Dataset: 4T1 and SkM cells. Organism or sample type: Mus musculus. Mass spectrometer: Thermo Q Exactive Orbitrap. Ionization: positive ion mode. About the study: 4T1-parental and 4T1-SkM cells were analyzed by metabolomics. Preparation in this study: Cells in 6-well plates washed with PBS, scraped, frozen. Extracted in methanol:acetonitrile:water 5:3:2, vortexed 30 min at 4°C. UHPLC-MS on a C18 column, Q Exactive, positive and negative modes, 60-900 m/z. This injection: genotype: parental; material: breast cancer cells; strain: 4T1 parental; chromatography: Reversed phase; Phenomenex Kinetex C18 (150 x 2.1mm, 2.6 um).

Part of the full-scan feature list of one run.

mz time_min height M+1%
115.050 1.29 3.2e4 -
108.536 1.29 2.1e4 -
297.242 1.29 1.8e4 -
100.024 1.29 1.6e4 -
82.019 1.29 1.4e4 -
116.002 1.30 3.6e5 -
131.974 1.30 3.3e5 -
185.154 1.30 2.7e4 -
236.938 1.30 2.3e4 -
106.029 1.30 3.3e4 -
112.076 1.30 2.5e4 -
200.991 1.30 2.0e4 -
115.530 1.30 1.9e4 -
125.038 1.30 1.8e4 -
201.991 1.30 1.7e4 -
169.997 1.30 1.3e4 -
164.074 1.31 4.5e4 -
113.036 1.31 4.2e4 -
139.048 1.31 2.1e4 -
89.035 1.32 1.4e4 -
110.522 1.32 1.5e5 -
102.013 1.32 2.5e4 -
116.524 1.32 1.9e4 -
131.997 1.32 1.3e4 -
171.034 1.33 3.1e4 -
128.118 1.33 2.2e4 -
95.031 1.33 2.0e4 -
140.002 1.33 1.4e4 -
250.093 1.34 6.4e4 -
126.103 1.34 4.7e4 -
256.235 1.34 1.2e4 -
110.522 1.34 1.5e5 -
244.115 1.34 1.2e5 -
104.523 1.34 4.7e4 -
125.096 1.34 3.5e4 -
103.532 1.34 1.8e4 -
184.961 1.34 1.6e4 -
154.086 1.34 1.4e4 -
111.080 1.34 1.4e4 -
281.247 1.34 1.4e4 -
75.055 1.35 3.3e5 -
92.522 1.35 1.2e5 -
97.514 1.35 9.4e4 -
127.050 1.35 6.9e4 -
105.520 1.35 4.5e4 -
117.055 1.35 2.3e4 -
111.092 1.35 2.0e4 -
223.169 1.35 1.9e4 -
119.086 1.35 1.6e4 -
91.504 1.35 1.5e4 -
163.075 1.35 1.5e4 -
101.528 1.36 9.5e4 -
129.054 1.36 2.5e4 -
151.112 1.36 2.4e4 -
179.064 1.36 2.1e4 -
269.247 1.36 2.0e4 -
116.972 1.36 1.9e4 -
170.117 1.36 1.5e4 -
83.536 1.36 2.9e4 -
157.974 1.36 1.8e4 -
133.101 1.36 1.6e4 -
215.164 1.36 1.6e4 -
106.539 1.37 6.3e4 -
199.029 1.37 1.8e4 -
70.514 1.37 1.4e4 -
67.510 1.37 1.5e4 -
112.038 1.37 1.5e4 -
225.185 1.37 1.5e4 -
141.051 1.39 2.7e4 -
284.266 1.39 1.7e4 -
129.054 1.39 2.4e4 -
181.993 1.39 2.3e4 -
127.982 1.39 1.5e4 -
188.068 1.40 4.5e4 -
118.065 1.40 4.4e4 -
244.147 1.40 3.6e4 -
128.042 1.40 2.4e4 -
91.054 1.40 2.0e4 -
182.962 1.40 1.9e4 -
112.519 1.40 1.8e4 -
193.989 1.40 1.7e4 -
198.091 1.40 1.7e4 -
131.049 1.41 9.8e4 -
149.060 1.41 9.8e4 -
103.054 1.41 9.7e4 -
250.038 1.41 7.9e4 -
132.004 1.41 4.9e4 -
113.036 1.41 4.5e4 -
107.049 1.41 4.5e4 -
213.018 1.41 3.5e4 -
167.083 1.41 3.3e4 -
147.990 1.41 3.2e4 -
176.013 1.41 2.8e4 -
122.599 1.41 2.2e4 -
138.495 1.41 2.2e4 -
269.283 1.41 2.1e4 -
121.078 1.41 2.0e4 -
122.019 1.41 9.0e4 -
114.026 1.41 3.6e4 -
269.211 1.41 3.1e4 -
123.117 1.41 3.0e4 -
218.175 1.41 2.7e4 -
93.070 1.41 2.2e4 -
200.991 1.41 2.1e4 -
72.937 1.41 2.0e4 -
173.024 1.41 1.9e4 -
178.086 1.41 1.8e4 -
176.030 1.41 1.8e4 -
133.101 1.41 1.7e4 -
135.970 1.41 1.5e4 -
230.982 1.41 1.4e4 -
110.522 1.42 1.6e5 -
81.070 1.42 4.2e4 -
111.055 1.42 2.5e4 -
200.996 1.42 2.3e4 -
70.013 1.42 2.9e5 -
99.055 1.42 1.1e5 -
103.087 1.42 3.9e4 -
203.067 1.42 2.8e4 -
115.087 1.42 2.2e4 -
104.008 1.42 1.9e4 -
201.991 1.42 1.9e4 -
117.102 1.42 1.8e4 -
113.023 1.42 1.7e4 -
187.096 1.42 1.5e4 -
312.942 1.42 1.5e4 -
100.033 1.43 2.4e5 -
103.050 1.43 1.4e5 -
120.981 1.43 1.4e5 -
293.170 1.43 7.5e4 -
162.007 1.43 7.0e4 -
91.025 1.43 6.5e4 -
141.978 1.43 4.9e4 -
255.944 1.43 4.8e4 -
318.152 1.43 4.8e4 -
157.028 1.43 3.6e4 -
79.519 1.43 3.5e4 -
156.966 1.43 3.5e4 -
114.967 1.43 3.0e4 -
271.916 1.43 2.4e4 -
97.029 1.43 2.4e4 -
209.153 1.43 2.4e4 -
630.070 1.43 1.7e4 -
273.954 1.43 1.6e4 -
91.027 1.44 3.9e5 -
171.993 1.44 2.2e5 -
84.960 1.44 1.4e5 -
176.972 1.44 1.4e5 -
296.170 1.44 7.1e4 -
155.013 1.44 6.9e4 -
138.986 1.44 5.6e4 -
135.080 1.44 5.0e4 -
100.039 1.44 4.1e4 -
228.232 1.44 3.3e4 -
98.995 1.44 2.7e4 -
211.039 1.44 2.5e4 -
169.998 1.44 2.2e4 -
146.039 1.44 2.1e4 -
158.012 1.44 2.1e4 -
141.014 1.44 2.0e4 -
184.485 1.44 1.9e4 -
201.985 1.44 1.9e4 -
237.999 1.44 1.9e4 -
193.028 1.44 1.8e4 -
163.075 1.44 1.7e4 -
152.036 1.44 1.6e4 -
131.997 1.44 1.5e4 -
197.001 1.44 1.5e4 -
187.000 1.44 1.3e4 -
99.014 1.44 8.0e4 -
283.263 1.44 7.7e4 -
127.075 1.44 6.4e4 -
148.018 1.44 5.2e4 -
267.097 1.44 4.5e4 -
120.044 1.44 3.2e4 -
97.040 1.44 3.1e4 -
100.529 1.44 2.5e4 -
123.545 1.44 2.4e4 -
107.085 1.44 2.0e4 -
225.185 1.44 1.9e4 -
218.974 1.44 1.4e4 -
118.047 1.45 7.6e4 -
110.060 1.45 3.4e4 -
168.010 1.45 2.9e4 -
112.520 1.45 2.4e4 -
83.038 1.45 2.3e4 -
146.961 1.45 2.3e4 -
144.992 1.45 2.2e4 -
212.012 1.45 1.7e4 -
205.086 1.45 1.7e4 -
113.529 1.45 1.6e4 -
209.043 1.45 1.4e4 -
107.529 1.45 5.4e4 -
196.039 1.45 4.7e4 -
141.979 1.45 4.2e4 -
195.138 1.45 2.8e4 -
201.018 1.45 2.5e4 -
142.070 1.45 1.7e4 -
188.128 1.45 1.6e4 -
107.031 1.47 2.9e4 -
